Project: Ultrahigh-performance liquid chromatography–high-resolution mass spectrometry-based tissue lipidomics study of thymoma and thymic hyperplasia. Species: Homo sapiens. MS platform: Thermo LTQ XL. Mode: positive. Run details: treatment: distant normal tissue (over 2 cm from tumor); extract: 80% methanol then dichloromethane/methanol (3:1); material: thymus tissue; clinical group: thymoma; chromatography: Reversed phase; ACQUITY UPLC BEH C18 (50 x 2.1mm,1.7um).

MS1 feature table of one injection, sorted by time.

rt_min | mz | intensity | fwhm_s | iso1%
8.05 | 607.372 | 6.8e3 | 19 | -
8.05 | 770.575 | 6.0e3 | 16 | -
8.07 | 750.594 | 7.9e3 | 11 | -
8.07 | 552.311 | 6.3e3 | 13 | -
8.09 | 198.283 | 2.5e4 | 4 | -
8.09 | 704.558 | 1.9e4 | 17 | 40
8.09 | 1077.032 | 1.5e4 | 7 | 32
8.09 | 863.634 | 8.5e3 | 18 | -
8.09 | 189.097 | 8.0e3 | 20 | -
8.10 | 734.503 | 3.8e4 | 5 | -
8.10 | 762.541 | 2.6e4 | 13 | -
8.10 | 521.511 | 1.5e4 | 14 | -
8.10 | 700.467 | 1.1e4 | 11 | -
8.12 | 838.557 | 6.3e4 | 26 | 41
8.12 | 816.564 | 2.8e4 | 19 | -
8.12 | 743.593 | 1.7e4 | 10 | -
8.12 | 722.510 | 1.5e4 | 9 | -
8.12 | 429.317 | 1.3e4 | 15 | -
8.12 | 495.236 | 1.2e4 | 9 | -
8.12 | 790.564 | 7.3e3 | 8 | -
8.13 | 745.608 | 2.2e4 | 6 | -
8.13 | 735.441 | 1.6e4 | 6 | -
8.13 | 183.896 | 1.2e4 | 26 | -
8.13 | 730.578 | 9.9e3 | 24 | -
8.13 | 733.569 | 7.4e3 | 5 | -
8.13 | 816.496 | 7.1e3 | 9 | -
8.13 | 241.492 | 7.0e3 | 14 | -
8.13 | 175.134 | 6.1e3 | 13 | -
8.15 | 752.560 | 3.5e4 | 14 | -
8.15 | 731.585 | 3.4e4 | 9 | 44
8.15 | 198.280 | 3.1e4 | 9 | -
8.15 | 200.149 | 2.1e4 | 5 | -
8.15 | 731.572 | 2.0e4 | 6 | -
8.15 | 1117.907 | 1.7e4 | 12 | 55
8.15 | 338.333 | 1.2e4 | 9 | -
8.15 | 734.837 | 1.0e4 | 9 | -
8.15 | 735.431 | 9.3e3 | 5 | -
8.15 | 551.308 | 7.9e3 | 18 | -
8.15 | 818.520 | 7.8e3 | 10 | -
8.15 | 734.802 | 7.8e3 | 5 | 79
8.15 | 495.245 | 7.2e3 | 11 | -
8.15 | 130.086 | 6.1e3 | 8 | -
8.16 | 183.645 | 3.1e4 | 22 | -
8.16 | 772.523 | 2.9e4 | 12 | 46
8.16 | 735.652 | 1.6e4 | 21 | -
8.16 | 850.536 | 1.1e4 | 12 | -
8.16 | 700.601 | 8.9e3 | 6 | -
8.16 | 734.858 | 8.8e3 | 13 | -
8.16 | 734.915 | 7.4e3 | 5 | -
8.16 | 104.070 | 6.3e3 | 38 | -
8.16 | 754.589 | 6.2e3 | 8 | -
8.18 | 734.493 | 3.6e4 | 12 | 49
8.18 | 734.470 | 2.8e4 | 20 | 59
8.18 | 734.682 | 2.2e4 | 22 | -
8.18 | 200.147 | 2.1e4 | 12 | -
8.18 | 734.447 | 2.1e4 | 11 | 50
8.18 | 734.691 | 2.0e4 | 21 | -
8.18 | 769.608 | 1.3e4 | 8 | -
8.18 | 734.403 | 1.2e4 | 7 | 106
8.18 | 734.357 | 1.1e4 | 8 | 193
8.18 | 734.303 | 1.0e4 | 9 | 94
8.18 | 734.375 | 9.9e3 | 7 | 180
8.18 | 734.826 | 9.8e3 | 11 | -
8.18 | 735.374 | 8.9e3 | 7 | -
8.18 | 183.770 | 7.7e3 | 9 | -
8.19 | 734.628 | 5.6e4 | 15 | 42
8.19 | 734.507 | 5.1e4 | 6 | 48
8.19 | 798.599 | 4.1e4 | 35 | 55
8.19 | 735.509 | 2.5e4 | 10 | -
8.19 | 735.633 | 2.4e4 | 9 | -
8.19 | 736.604 | 2.1e4 | 12 | -
8.19 | 734.727 | 1.3e4 | 22 | -
8.19 | 735.671 | 1.1e4 | 13 | -
8.19 | 734.796 | 1.1e4 | 14 | -
8.19 | 182.904 | 9.0e3 | 18 | -
8.19 | 752.571 | 8.1e3 | 10 | -
8.19 | 734.344 | 7.7e3 | 10 | -
8.19 | 736.890 | 6.2e3 | 10 | -
8.19 | 231.116 | 6.2e3 | 32 | -
8.21 | 198.282 | 3.2e4 | 4 | -
8.21 | 735.624 | 2.3e4 | 13 | -
8.21 | 734.425 | 1.6e4 | 9 | -
8.21 | 763.544 | 1.4e4 | 17 | -
8.21 | 906.591 | 1.2e4 | 8 | -
8.21 | 280.162 | 7.7e3 | 10 | -
8.21 | 198.200 | 7.5e3 | 11 | -
8.22 | 731.637 | 3.5e4 | 13 | 47
8.22 | 731.578 | 3.3e4 | 12 | -
8.22 | 700.501 | 2.2e4 | 7 | -
8.22 | 753.586 | 1.2e4 | 18 | -
8.22 | 732.569 | 1.1e4 | 12 | -
8.22 | 700.489 | 9.8e3 | 5 | -
8.22 | 720.557 | 9.0e3 | 6 | -
8.22 | 773.606 | 7.8e3 | 5 | -
8.24 | 760.650 | 4.7e4 | 5 | -
8.24 | 731.646 | 2.4e4 | 11 | -
8.24 | 734.350 | 7.5e3 | 6 | -
8.25 | 1143.925 | 1.2e4 | 34 | -
8.25 | 735.464 | 9.0e3 | 7 | -
8.25 | 761.290 | 7.9e3 | 4 | -
8.25 | 186.983 | 6.3e3 | 8 | -
8.27 | 760.524 | 5.8e4 | 5 | -
8.27 | 734.642 | 3.7e4 | 14 | -
8.27 | 762.558 | 1.9e4 | 11 | -
8.27 | 730.540 | 1.5e4 | 28 | -
8.27 | 565.538 | 1.3e4 | 7 | -
8.27 | 731.552 | 1.2e4 | 23 | -
8.27 | 763.030 | 1.2e4 | 15 | -
8.27 | 283.839 | 6.4e3 | 6 | -
8.28 | 760.639 | 6.8e4 | 6 | 54
8.28 | 761.542 | 3.9e4 | 7 | -
8.28 | 760.436 | 3.4e4 | 10 | 77
8.28 | 760.465 | 3.2e4 | 12 | -
8.28 | 761.444 | 2.0e4 | 6 | -
8.28 | 734.673 | 1.8e4 | 5 | -
8.28 | 734.719 | 1.6e4 | 15 | -
8.28 | 218.139 | 8.0e3 | 13 | -
8.30 | 769.555 | 2.7e4 | 22 | -
8.30 | 734.455 | 1.9e4 | 21 | -
8.30 | 761.006 | 1.2e4 | 9 | -
8.30 | 729.553 | 1.1e4 | 45 | -
8.30 | 190.274 | 1.1e4 | 23 | -
8.30 | 760.996 | 9.4e3 | 5 | -
8.30 | 782.606 | 7.2e3 | 15 | -
8.30 | 168.909 | 6.8e3 | 5 | -
8.31 | 198.278 | 4.4e4 | 9 | -
8.31 | 761.515 | 3.4e4 | 9 | 49
8.31 | 429.318 | 2.2e4 | 12 | -
8.31 | 760.383 | 2.1e4 | 21 | 174
8.31 | 760.885 | 2.1e4 | 19 | -
8.31 | 760.283 | 1.7e4 | 17 | -
8.31 | 800.569 | 1.6e4 | 5 | -
8.31 | 760.895 | 1.6e4 | 4 | -
8.31 | 760.869 | 1.6e4 | 15 | 86
8.31 | 760.348 | 1.5e4 | 13 | 84
8.31 | 760.312 | 1.5e4 | 21 | -
8.31 | 965.950 | 1.5e4 | 7 | -
8.31 | 760.984 | 1.4e4 | 9 | -
8.31 | 761.731 | 1.4e4 | 21 | -
8.31 | 799.543 | 1.3e4 | 26 | -
8.31 | 778.569 | 1.1e4 | 16 | -
8.31 | 618.213 | 1.1e4 | 25 | -
8.31 | 315.415 | 9.8e3 | 7 | -
8.31 | 771.575 | 9.5e3 | 25 | -
8.31 | 811.536 | 9.5e3 | 4 | -
8.31 | 198.360 | 8.8e3 | 13 | -
8.31 | 722.511 | 8.0e3 | 35 | -
8.33 | 190.149 | 4.5e4 | 28 | -
8.33 | 200.142 | 3.1e4 | 26 | -
8.33 | 810.483 | 1.9e4 | 21 | -
8.33 | 186.855 | 1.3e4 | 18 | -
8.33 | 186.976 | 6.9e3 | 11 | -
8.34 | 760.532 | 6.3e4 | 29 | 57
8.34 | 283.742 | 5.4e4 | 56 | -
8.34 | 734.518 | 3.5e4 | 15 | 39
8.34 | 760.753 | 2.3e4 | 23 | -
8.34 | 190.399 | 2.1e4 | 29 | -
8.34 | 706.575 | 1.6e4 | 22 | -
8.34 | 760.824 | 1.6e4 | 12 | -
8.34 | 760.332 | 1.4e4 | 19 | 106
8.34 | 761.420 | 1.3e4 | 21 | -
8.34 | 198.197 | 1.1e4 | 12 | -
8.34 | 793.107 | 8.7e3 | 14 | -
8.34 | 763.545 | 8.4e3 | 4 | -
8.35 | 760.454 | 3.2e4 | 23 | 46
8.35 | 760.807 | 2.0e4 | 25 | 52
8.35 | 760.365 | 1.9e4 | 13 | 75
8.35 | 759.626 | 1.3e4 | 5 | -
8.35 | 283.451 | 7.8e3 | 9 | -
8.37 | 760.662 | 5.3e4 | 20 | -
8.37 | 761.522 | 4.0e4 | 12 | 30
8.37 | 761.640 | 3.8e4 | 13 | -
8.37 | 811.557 | 3.2e4 | 15 | -
8.37 | 810.688 | 2.4e4 | 19 | -
8.37 | 811.652 | 1.9e4 | 4 | -
8.37 | 273.494 | 1.7e4 | 29 | -
8.37 | 196.252 | 1.2e4 | 21 | -
8.37 | 736.603 | 9.3e3 | 7 | -
8.38 | 760.697 | 5.5e4 | 10 | -
8.38 | 760.491 | 5.4e4 | 13 | -
8.38 | 760.472 | 3.5e4 | 15 | 57
8.38 | 761.485 | 2.7e4 | 13 | 45
8.38 | 731.586 | 2.6e4 | 16 | 40
8.38 | 760.772 | 2.4e4 | 13 | -
8.38 | 761.683 | 2.2e4 | 24 | -
8.38 | 202.653 | 2.2e4 | 25 | -
8.38 | 761.404 | 1.4e4 | 14 | -
8.38 | 761.381 | 1.2e4 | 15 | -
8.40 | 811.632 | 6.4e4 | 11 | 20
8.40 | 735.547 | 4.5e4 | 11 | -
8.40 | 198.279 | 4.4e4 | 6 | -
8.40 | 734.630 | 3.7e4 | 8 | 48
8.40 | 200.140 | 2.6e4 | 6 | -
8.40 | 202.904 | 1.1e4 | 26 | -
8.40 | 283.548 | 7.6e3 | 51 | -
8.40 | 761.125 | 7.3e3 | 8 | -
8.40 | 339.345 | 6.0e3 | 14 | -
8.41 | 734.610 | 6.7e4 | 14 | -
8.41 | 760.790 | 1.9e4 | 14 | 41
8.41 | 762.634 | 1.3e4 | 11 | -
